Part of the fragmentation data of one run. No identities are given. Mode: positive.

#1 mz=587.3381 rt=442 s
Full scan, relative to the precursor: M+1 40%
(50.009, 10)
(63.032, 10)
(84.059, 10)
(102.058, 10)
(152.062, 20)
(180.086, 10)
(194.083, 10)
(195.061, 10)
(205.835, 10)
(222.000, 10)
(226.085, 10)
(230.163, 10)
(239.113, 10)
(270.099, 10)
(276.163, 10)
(280.089, 10)
(297.929, 10)
(298.162, 10)
(304.113, 20)
(325.038, 10)
(327.665, 10)
(331.127, 10)
(333.004, 10)
(348.073, 10)
(349.218, 20)
(351.706, 10)
(353.197, 10)
(364.090, 10)
(365.075, 10)
(367.173, 10)
(402.006, 10)
(414.248, 10)
(458.090, 20)
(533.296, 20)
(569.342, 20)
(587.342, 100)

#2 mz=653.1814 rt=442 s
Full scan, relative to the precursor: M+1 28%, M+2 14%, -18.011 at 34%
(171.083, 10)
(243.041, 7)
(271.232, 7)
(346.063, 7)
(421.112, 7)
(460.264, 7)
(587.315, 7)
(591.180, 100)

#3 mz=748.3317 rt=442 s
(53.971, 33)
(170.185, 33)
(171.073, 33)
(180.097, 67)
(181.094, 67)
(184.072, 33)
(205.919, 33)
(240.175, 33)
(243.046, 33)
(280.282, 33)
(311.324, 33)
(318.346, 33)
(355.228, 33)
(400.143, 33)
(400.376, 33)
(461.058, 33)
(464.550, 33)
(468.289, 33)
(500.131, 33)
(504.774, 33)
(516.145, 33)
(545.254, 33)
(555.306, 33)
(583.235, 33)
(591.187, 100)
(593.345, 33)
(595.216, 33)
(608.864, 33)
(622.334, 33)
(650.052, 33)
(653.371, 67)
(657.526, 33)
(699.414, 33)
(704.396, 33)
(708.474, 33)
(721.307, 33)

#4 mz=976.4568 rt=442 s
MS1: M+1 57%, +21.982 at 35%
(40.042, 17)
(63.905, 17)
(91.885, 17)
(102.985, 17)
(165.207, 17)
(180.084, 17)
(204.084, 17)
(216.910, 17)
(230.086, 17)
(264.763, 17)
(299.002, 17)
(311.773, 17)
(325.020, 17)
(366.828, 17)
(371.938, 17)
(412.770, 17)
(413.205, 17)
(449.233, 34)
(528.226, 17)
(599.922, 17)
(604.029, 17)
(619.578, 17)
(660.142, 17)
(661.464, 17)
(667.899, 17)
(737.983, 17)
(747.923, 17)
(748.312, 17)
(748.473, 17)
(793.564, 17)
(804.357, 17)
(814.364, 34)
(854.178, 17)
(881.031, 17)
(951.547, 34)
(976.448, 100)

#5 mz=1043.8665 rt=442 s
(171.079, 33)
(209.189, 33)
(209.924, 33)
(274.121, 33)
(284.346, 33)
(295.153, 33)
(301.184, 33)
(350.908, 33)
(364.836, 33)
(377.827, 33)
(423.880, 33)
(451.944, 33)
(492.345, 33)
(522.088, 33)
(538.991, 33)
(669.701, 33)
(679.568, 33)
(687.512, 33)
(700.983, 33)
(710.627, 33)
(727.976, 33)
(748.692, 33)
(748.931, 33)
(781.790, 33)
(794.403, 33)
(813.478, 33)
(814.384, 33)
(818.287, 33)
(853.501, 67)
(855.469, 33)
(903.544, 33)
(904.018, 33)
(965.024, 67)
(976.479, 100)
(976.580, 67)
(1022.825, 67)

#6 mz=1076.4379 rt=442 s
(59.995, 34)
(220.107, 17)
(230.809, 17)
(252.058, 17)
(269.960, 17)
(299.712, 17)
(310.811, 17)
(332.038, 17)
(352.954, 17)
(353.258, 17)
(364.063, 17)
(397.846, 17)
(412.985, 34)
(436.680, 17)
(444.269, 50)
(445.250, 17)
(447.284, 17)
(450.222, 34)
(468.754, 17)
(470.728, 17)
(486.292, 17)
(509.477, 17)
(531.322, 17)
(541.559, 34)
(575.927, 17)
(591.303, 17)
(593.828, 17)
(602.179, 17)
(635.327, 17)
(654.244, 17)
(664.127, 17)
(676.311, 17)
(688.286, 17)
(1043.623, 84)
(1043.854, 34)
(1044.127, 100)

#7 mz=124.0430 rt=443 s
(42.035, 100)
(78.038, 7)
(79.041, 7)
(80.055, 7)
(81.053, 13)
(83.003, 7)

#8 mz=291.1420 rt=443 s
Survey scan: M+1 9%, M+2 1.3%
(70.067, 100)
(88.040, 18)
(113.072, 6)
(115.091, 10)
(116.074, 56)
(131.049, 6)
(133.100, 6)
(134.049, 14)
(158.059, 8)
(159.084, 11)
(176.071, 21)
(246.116, 9)

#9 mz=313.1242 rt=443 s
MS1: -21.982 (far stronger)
(46.037, 5)
(70.067, 54)
(88.042, 19)
(109.045, 5)
(112.091, 9)
(113.075, 14)
(115.086, 9)
(116.073, 100)
(117.941, 5)
(120.967, 5)
(123.041, 5)
(127.051, 5)
(130.063, 5)
(131.052, 14)
(133.102, 5)
(134.050, 9)
(137.039, 5)
(138.056, 5)
(139.006, 5)
(142.055, 5)
(158.096, 19)
(159.080, 23)
(163.052, 5)
(165.808, 5)
(172.042, 5)
(175.119, 9)
(176.073, 34)
(179.097, 9)
(180.076, 5)
(197.049, 9)
(210.089, 9)
(211.078, 5)
(228.104, 14)
(246.118, 19)
(250.085, 9)
(291.145, 14)

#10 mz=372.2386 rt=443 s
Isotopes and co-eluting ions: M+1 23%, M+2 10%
(46.069, 40)
(50.027, 20)
(63.962, 20)
(70.064, 60)
(71.075, 20)
(73.920, 20)
(74.061, 40)
(84.082, 60)
(98.987, 40)
(102.062, 40)
(102.961, 20)
(110.070, 20)
(111.051, 20)
(113.955, 20)
(122.089, 20)
(123.055, 20)
(124.061, 20)
(129.105, 100)
(130.055, 60)
(136.075, 20)
(141.103, 40)
(142.021, 20)
(143.918, 20)
(144.068, 20)
(147.082, 80)
(156.081, 20)
(163.043, 60)
(192.120, 20)
(209.130, 40)
(210.103, 40)
(216.993, 40)
(226.170, 40)
(244.143, 100)
(267.992, 40)
(275.181, 40)
(372.237, 40)

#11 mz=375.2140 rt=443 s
(41.947, 50)
(49.913, 50)
(56.039, 50)
(70.064, 50)
(77.009, 50)
(82.114, 50)
(84.082, 100)
(116.074, 50)
(117.132, 100)
(122.871, 50)
(127.051, 50)
(129.103, 50)
(130.058, 50)
(136.067, 50)
(157.144, 50)
(158.093, 100)
(163.067, 50)
(164.156, 50)
(173.096, 50)
(179.022, 50)
(184.087, 100)
(189.161, 50)
(190.065, 50)
(197.075, 50)
(198.096, 50)
(210.136, 50)
(215.128, 50)
(227.107, 50)
(241.143, 50)
(246.180, 50)
(257.085, 50)
(260.177, 100)
(267.250, 50)
(288.134, 50)
(327.396, 100)
(358.196, 100)

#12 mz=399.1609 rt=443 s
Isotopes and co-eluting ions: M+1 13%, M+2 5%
(56.051, 7)
(97.030, 33)
(102.058, 32)
(136.066, 54)
(250.103, 100)
(298.112, 14)

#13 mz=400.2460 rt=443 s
(56.049, 9)
(61.012, 6)
(70.067, 34)
(72.089, 6)
(74.028, 6)
(84.046, 6)
(97.030, 71)
(98.038, 12)
(102.058, 54)
(103.060, 9)
(112.092, 6)
(127.089, 15)
(136.066, 70)
(137.072, 23)
(145.042, 6)
(155.089, 9)
(163.047, 6)
(175.126, 6)
(187.110, 12)
(196.960, 6)
(213.133, 6)
(226.972, 6)
(229.137, 6)
(232.094, 6)
(237.149, 6)
(250.101, 75)
(251.104, 98)
(256.153, 9)
(294.174, 15)
(298.112, 15)
(299.115, 12)
(311.193, 12)
(312.180, 9)
(329.207, 85)
(383.225, 16)
(400.250, 100)

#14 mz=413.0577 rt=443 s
(70.064, 9)
(74.015, 9)
(86.100, 9)
(97.031, 100)
(117.079, 9)
(123.058, 49)
(127.099, 9)
(128.825, 9)
(136.066, 17)
(141.902, 17)
(143.056, 17)
(153.014, 9)
(163.029, 9)
(185.072, 9)
(195.124, 9)
(234.090, 9)
(235.078, 9)
(237.140, 9)
(239.122, 17)
(244.046, 9)
(249.150, 9)
(249.952, 9)
(250.105, 9)
(251.106, 26)
(258.119, 9)
(263.142, 9)
(271.070, 9)
(278.868, 9)
(280.998, 9)
(284.100, 9)
(285.143, 9)
(294.160, 9)
(301.157, 9)
(329.202, 17)
(392.004, 17)
(400.250, 43)

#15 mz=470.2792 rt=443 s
(84.083, 60)
(97.031, 60)
(112.058, 40)
(130.053, 40)
(136.067, 40)
(137.051, 20)
(139.135, 20)
(142.036, 20)
(155.051, 20)
(162.028, 40)
(164.077, 20)
(170.024, 20)
(173.096, 20)
(176.164, 20)
(178.066, 20)
(179.052, 60)
(183.067, 20)
(206.202, 20)
(208.069, 100)
(215.856, 20)
(238.080, 40)
(243.057, 20)
(244.173, 20)
(245.072, 40)
(256.090, 40)
(266.059, 20)
(269.068, 40)
(271.042, 20)
(274.105, 60)
(283.106, 20)
(291.075, 40)
(373.184, 40)
(386.127, 100)
(415.740, 40)
(434.144, 40)
(452.160, 40)

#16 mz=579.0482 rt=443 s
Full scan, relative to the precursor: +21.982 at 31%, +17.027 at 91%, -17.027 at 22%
(84.084, 50)
(97.031, 50)
(110.050, 50)
(141.115, 50)
(152.043, 50)
(155.145, 50)
(189.105, 50)
(200.017, 50)
(204.096, 100)
(204.235, 50)
(208.069, 50)
(221.122, 50)
(226.085, 50)
(249.086, 50)
(257.070, 50)
(265.115, 50)
(269.063, 50)
(294.071, 50)
(294.235, 50)
(329.026, 50)
(329.194, 100)
(341.134, 50)
(376.162, 50)
(377.884, 43)
(432.126, 50)
(434.135, 50)
(447.186, 50)
(449.972, 50)
(463.790, 50)
(470.262, 50)
(483.356, 50)
(502.668, 50)
(503.503, 50)
(517.091, 50)
(517.784, 50)
(575.230, 50)

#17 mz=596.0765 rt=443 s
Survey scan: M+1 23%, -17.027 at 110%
(57.077, 17)
(74.038, 17)
(86.095, 17)
(97.033, 84)
(136.097, 17)
(142.855, 17)
(157.100, 17)
(162.857, 17)
(170.042, 17)
(244.167, 17)
(250.910, 17)
(254.279, 17)
(274.985, 17)
(286.352, 17)
(289.029, 17)
(292.990, 17)
(296.699, 17)
(304.103, 17)
(306.815, 17)
(307.046, 34)
(320.989, 17)
(324.038, 17)
(332.363, 34)
(339.066, 17)
(355.104, 34)
(372.085, 17)
(374.295, 17)
(382.381, 17)
(387.379, 17)
(405.024, 100)
(406.712, 17)
(419.422, 17)
(441.047, 17)
(480.546, 17)
(513.151, 17)
(527.252, 17)

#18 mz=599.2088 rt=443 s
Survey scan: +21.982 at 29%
(70.069, 50)
(83.090, 25)
(86.098, 25)
(86.878, 50)
(91.895, 25)
(103.120, 25)
(117.891, 25)
(130.055, 25)
(159.047, 25)
(171.085, 25)
(192.113, 25)
(192.904, 25)
(204.092, 25)
(239.255, 25)
(250.023, 25)
(256.138, 25)
(259.106, 25)
(295.108, 50)
(306.087, 25)
(306.716, 25)
(323.100, 75)
(329.046, 25)
(340.136, 50)
(341.116, 25)
(354.072, 25)
(357.954, 25)
(362.652, 25)
(373.186, 25)
(403.216, 25)
(418.832, 25)
(424.149, 25)
(431.924, 25)
(444.127, 25)
(553.182, 50)
(581.191, 50)
(599.214, 100)

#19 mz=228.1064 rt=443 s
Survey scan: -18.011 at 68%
(70.067, 100)
(96.094, 50)
(97.078, 100)
(127.964, 50)
(129.100, 50)
(136.067, 43)
(137.064, 50)
(140.012, 43)
(140.118, 43)
(141.128, 43)
(142.153, 43)
(142.932, 50)
(145.015, 43)
(145.932, 50)
(150.186, 43)
(154.015, 43)
(155.089, 43)
(157.068, 43)
(159.068, 43)
(161.002, 43)
(163.076, 43)
(166.974, 43)
(171.090, 43)
(172.093, 43)
(173.055, 43)
(181.108, 43)
(181.973, 43)
(182.104, 43)
(183.160, 43)
(188.148, 43)
(189.980, 43)
(191.821, 43)
(191.963, 43)
(193.174, 43)
(194.940, 43)
(201.106, 43)

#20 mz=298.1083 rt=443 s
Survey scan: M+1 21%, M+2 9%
(43.901, 15)
(44.053, 31)
(57.904, 15)
(61.012, 46)
(70.069, 15)
(82.886, 15)
(96.937, 15)
(97.910, 15)
(102.055, 15)
(122.100, 15)
(124.944, 15)
(126.101, 15)
(127.142, 15)
(131.028, 15)
(136.066, 100)
(136.939, 15)
(149.021, 15)
(153.120, 15)
(157.050, 15)
(163.047, 31)
(165.094, 15)
(169.111, 15)
(177.955, 15)
(182.091, 15)
(193.117, 31)
(196.952, 15)
(200.119, 13)
(200.244, 13)
(202.182, 13)
(211.115, 15)
(239.133, 15)
(256.905, 15)
(257.270, 31)
(262.943, 15)
(269.755, 15)
(289.842, 15)

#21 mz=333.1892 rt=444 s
(78.035, 4)
(84.082, 6)
(97.033, 10)
(106.030, 6)
(123.058, 81)
(124.062, 17)
(136.067, 100)
(137.069, 39)
(147.114, 4)
(216.031, 4)
(232.099, 4)

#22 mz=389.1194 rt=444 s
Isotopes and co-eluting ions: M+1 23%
(44.051, 5)
(55.054, 5)
(70.070, 9)
(71.084, 5)
(81.048, 9)
(97.024, 5)
(99.018, 5)
(106.025, 5)
(110.072, 5)
(122.075, 53)
(123.060, 9)
(124.061, 9)
(126.933, 5)
(129.060, 9)
(136.066, 9)
(147.116, 5)
(152.057, 100)
(164.084, 9)
(166.094, 5)
(170.073, 14)
(185.101, 5)
(195.091, 5)
(199.946, 5)
(200.994, 5)
(210.091, 5)
(212.993, 5)
(216.040, 5)
(220.055, 9)
(223.778, 5)
(250.045, 9)
(265.056, 5)
(267.243, 5)
(268.048, 23)
(269.769, 5)
(278.202, 5)
(280.169, 5)

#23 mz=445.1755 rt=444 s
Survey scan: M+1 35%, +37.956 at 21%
(70.066, 12)
(73.049, 12)
(112.055, 100)
(136.062, 6)
(138.038, 6)
(152.062, 12)
(170.066, 6)
(172.882, 6)
(216.999, 6)
(223.093, 48)
(235.941, 6)
(236.109, 6)
(245.068, 6)
(260.831, 6)
(265.117, 6)
(272.203, 6)
(289.988, 6)
(297.988, 6)
(305.897, 5)
(306.881, 5)
(311.979, 6)
(314.157, 5)
(315.367, 5)
(315.706, 6)
(316.131, 5)
(317.163, 5)
(320.078, 5)
(321.125, 5)
(321.717, 5)
(341.028, 12)
(355.409, 6)
(357.141, 6)
(363.204, 6)
(387.947, 6)
(401.235, 6)
(404.004, 6)

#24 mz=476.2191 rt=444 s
(84.086, 20)
(89.065, 20)
(112.055, 20)
(123.058, 20)
(124.832, 20)
(129.109, 100)
(131.075, 20)
(133.084, 20)
(182.800, 20)
(221.097, 20)
(223.074, 20)
(226.109, 20)
(232.154, 40)
(244.134, 60)
(262.158, 40)
(267.011, 20)
(271.100, 20)
(290.261, 20)
(303.954, 20)
(308.099, 20)
(308.886, 20)
(314.165, 20)
(321.279, 20)
(331.772, 17)
(334.799, 17)
(335.013, 17)
(335.118, 17)
(336.027, 17)
(337.859, 17)
(359.155, 20)
(361.131, 20)
(378.043, 20)
(401.122, 20)
(437.212, 20)
(458.190, 20)
(470.207, 20)

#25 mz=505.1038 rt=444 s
(86.100, 4)
(107.064, 4)
(124.041, 4)
(130.108, 4)
(136.066, 9)
(137.176, 4)
(140.033, 4)
(152.061, 100)
(178.214, 9)
(212.014, 4)
(220.141, 4)
(226.124, 4)
(238.757, 4)
(244.793, 9)
(245.059, 4)
(252.127, 4)
(253.135, 4)
(279.196, 4)
(295.093, 4)
(302.153, 4)
(308.119, 4)
(310.202, 4)
(311.195, 4)
(335.075, 4)
(339.918, 4)
(354.072, 4)
(362.952, 4)
(364.077, 17)
(370.715, 4)
(371.004, 4)
(373.129, 4)
(385.106, 4)
(388.229, 4)
(395.177, 4)
(397.480, 4)
(398.279, 4)

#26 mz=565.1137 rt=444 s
(152.064, 30)
(186.058, 15)
(198.945, 15)
(204.092, 15)
(211.037, 15)
(218.206, 15)
(225.009, 15)
(226.088, 15)
(227.268, 15)
(229.081, 15)
(231.053, 15)
(235.255, 15)
(243.059, 15)
(245.066, 45)
(246.059, 15)
(249.142, 15)
(258.062, 30)
(260.075, 15)
(265.040, 15)
(275.890, 15)
(276.166, 15)
(277.068, 30)
(279.121, 15)
(279.965, 15)
(281.755, 15)
(305.008, 45)
(308.059, 15)
(328.088, 30)
(333.084, 45)
(345.112, 45)
(361.080, 45)
(424.016, 30)
(436.114, 74)
(451.049, 30)
(490.122, 100)
(502.139, 30)

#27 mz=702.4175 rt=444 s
(83.072, 16)
(86.108, 16)
(231.027, 16)
(279.798, 16)
(281.130, 16)
(297.166, 16)
(309.937, 16)
(325.966, 16)
(328.165, 16)
(332.899, 16)
(338.851, 16)
(347.817, 16)
(391.651, 16)
(396.125, 16)
(407.211, 16)
(415.654, 16)
(436.114, 16)
(450.017, 16)
(450.440, 16)
(452.256, 16)
(465.908, 16)
(476.972, 16)
(478.232, 16)
(481.085, 16)
(490.153, 16)
(502.158, 16)
(550.175, 16)
(562.049, 16)
(585.342, 16)
(623.881, 16)
(637.334, 16)
(640.770, 16)
(646.771, 16)
(659.724, 16)
(684.399, 32)
(702.421, 100)

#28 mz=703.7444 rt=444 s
(148.060, 50)
(154.062, 50)
(166.034, 50)
(213.153, 50)
(217.045, 50)
(225.125, 50)
(231.104, 50)
(249.113, 50)
(293.859, 50)
(300.075, 50)
(323.199, 50)
(362.205, 50)
(366.734, 50)
(371.787, 50)
(372.115, 50)
(374.899, 50)
(386.788, 50)
(400.742, 50)
(440.259, 50)
(472.410, 50)
(480.808, 50)
(481.103, 50)
(507.915, 50)
(541.824, 50)
(563.059, 50)
(566.945, 50)
(567.724, 50)
(587.060, 50)
(587.847, 50)
(602.328, 100)
(606.056, 50)
(612.330, 50)
(622.524, 50)
(633.155, 50)
(646.432, 50)
(703.736, 100)

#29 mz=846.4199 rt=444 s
(70.008, 50)
(86.096, 50)
(107.991, 50)
(130.141, 50)
(144.102, 50)
(152.937, 50)
(178.008, 50)
(193.139, 50)
(197.063, 50)
(207.038, 50)
(252.943, 50)
(257.854, 50)
(304.255, 50)
(309.687, 50)
(313.169, 50)
(330.074, 50)
(355.237, 100)
(385.465, 50)
(432.196, 50)
(444.290, 50)
(450.667, 50)
(471.058, 50)
(540.265, 50)
(575.725, 50)
(606.111, 50)
(606.841, 50)
(630.752, 50)
(642.486, 50)
(653.997, 50)
(668.321, 50)
(703.408, 50)
(703.621, 50)
(703.822, 50)
(704.109, 50)
(712.705, 50)
(754.168, 50)

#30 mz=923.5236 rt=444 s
(70.066, 25)
(130.904, 13)
(171.856, 13)
(210.091, 13)
(225.868, 13)
(229.166, 13)
(250.076, 13)
(261.123, 13)
(279.290, 13)
(279.988, 13)
(280.706, 13)
(282.784, 13)
(285.698, 13)
(305.141, 13)
(342.207, 13)
(432.213, 13)
(448.673, 13)
(460.934, 13)
(543.035, 13)
(570.719, 13)
(589.201, 13)
(590.798, 13)
(597.310, 13)
(610.926, 13)
(624.292, 13)
(626.025, 13)
(630.011, 13)
(690.844, 13)
(693.536, 13)
(707.952, 13)
(718.351, 13)
(746.948, 13)
(763.501, 13)
(798.267, 13)
(846.455, 25)
(923.526, 100)

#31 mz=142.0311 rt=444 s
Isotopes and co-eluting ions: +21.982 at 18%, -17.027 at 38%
(44.051, 100)

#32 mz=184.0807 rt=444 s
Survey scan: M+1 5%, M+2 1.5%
(45.034, 12)
(60.082, 15)
(71.075, 26)
(86.099, 100)
(98.987, 56)
(104.108, 7)
(125.005, 83)
(166.068, 4)

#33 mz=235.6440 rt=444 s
(70.067, 48)
(71.074, 6)
(72.083, 100)
(84.083, 55)
(86.099, 17)
(98.061, 5)
(98.989, 9)
(104.111, 6)
(125.002, 22)
(129.108, 21)
(130.051, 6)

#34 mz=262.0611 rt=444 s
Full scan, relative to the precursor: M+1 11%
(60.081, 5)
(71.073, 6)
(72.083, 5)
(84.084, 5)
(86.099, 53)
(158.953, 10)
(161.967, 4)
(166.961, 5)
(184.973, 100)
(202.985, 6)
(244.048, 5)

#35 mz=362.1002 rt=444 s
(84.083, 8)
(97.034, 8)
(123.059, 41)
(129.108, 10)
(147.085, 10)
(150.081, 100)
(239.166, 5)
(240.134, 5)

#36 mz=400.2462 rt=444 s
(44.051, 5)
(56.050, 7)
(61.011, 5)
(70.065, 22)
(74.025, 7)
(97.031, 38)
(98.030, 11)
(102.059, 44)
(103.058, 7)
(106.051, 5)
(127.092, 16)
(136.062, 56)
(137.064, 24)
(145.033, 7)
(146.038, 5)
(150.083, 11)
(152.088, 11)
(155.091, 7)
(164.052, 7)
(175.123, 5)
(187.114, 5)
(212.151, 5)
(225.102, 7)
(250.098, 41)
(251.108, 100)
(286.159, 7)
(294.164, 9)
(299.100, 9)
(311.190, 9)
(312.185, 7)
(326.199, 7)
(329.206, 38)
(343.221, 7)
(382.235, 7)
(383.219, 20)
(400.241, 75)

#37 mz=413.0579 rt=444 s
(50.898, 8)
(69.036, 8)
(70.065, 15)
(84.042, 8)
(86.100, 8)
(97.030, 97)
(102.063, 8)
(110.044, 8)
(111.051, 8)
(123.059, 100)
(127.084, 8)
(129.066, 8)
(136.064, 23)
(137.071, 8)
(169.092, 8)
(175.017, 15)
(176.926, 8)
(210.103, 8)
(216.095, 8)
(229.136, 8)
(235.108, 15)
(238.056, 8)
(244.048, 8)
(246.065, 8)
(250.100, 23)
(251.111, 30)
(255.167, 23)
(258.096, 8)
(267.123, 8)
(274.719, 8)
(286.159, 8)
(294.147, 8)
(298.104, 8)
(311.202, 8)
(329.209, 8)
(400.252, 23)

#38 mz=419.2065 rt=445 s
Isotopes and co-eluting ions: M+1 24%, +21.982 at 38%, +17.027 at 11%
(43.056, 33)
(43.975, 17)
(57.070, 17)
(60.059, 17)
(70.065, 33)
(71.088, 33)
(76.022, 17)
(85.107, 17)
(112.055, 17)
(114.069, 17)
(116.070, 17)
(136.079, 17)
(149.031, 50)
(158.098, 50)
(175.126, 83)
(181.075, 17)
(196.966, 17)
(200.126, 17)
(208.964, 17)
(217.088, 33)
(227.223, 17)
(228.977, 17)
(241.089, 17)
(242.039, 17)
(244.114, 17)
(249.044, 17)
(252.013, 17)
(258.152, 17)
(269.137, 33)
(273.138, 17)
(277.953, 17)
(284.166, 17)
(286.064, 17)
(287.154, 33)
(290.172, 17)
(304.179, 100)

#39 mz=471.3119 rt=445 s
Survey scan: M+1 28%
(70.068, 8)
(72.083, 100)
(84.084, 4)
(86.098, 4)
(111.047, 4)
(208.067, 6)
(225.091, 10)
(226.165, 10)
(227.118, 4)
(237.094, 4)
(238.082, 4)
(256.088, 4)
(273.117, 6)
(274.103, 4)
(291.125, 4)
(325.235, 4)
(343.185, 4)
(372.242, 10)
(374.172, 4)
(419.205, 4)
(471.310, 27)

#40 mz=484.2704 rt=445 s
(72.082, 22)
(84.080, 7)
(136.964, 7)
(140.110, 7)
(142.024, 7)
(148.070, 7)
(152.064, 15)
(157.106, 7)
(183.133, 7)
(197.112, 7)
(202.107, 7)
(213.137, 15)
(245.065, 7)
(255.119, 30)
(256.097, 7)
(272.149, 42)
(278.924, 7)
(309.966, 7)
(310.154, 7)
(321.967, 7)
(330.087, 7)
(334.169, 7)
(343.052, 15)
(366.831, 6)
(372.242, 7)
(374.139, 7)
(386.058, 7)
(387.122, 7)
(435.175, 7)
(457.651, 7)
(466.114, 7)
(466.244, 7)
(467.234, 7)
(468.222, 7)
(471.307, 22)
(484.274, 100)

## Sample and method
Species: Homo sapiens
Acquired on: ABI Sciex 6600 TripleTOF
Genotype: YEATS5 knockdown
Material: breast cancer cells
Strain: MCF-7
Run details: sample source: MCF-7 cell
Data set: Untargeted metabolomic profile in control and YEATS4 knockdown MCF-7 cells
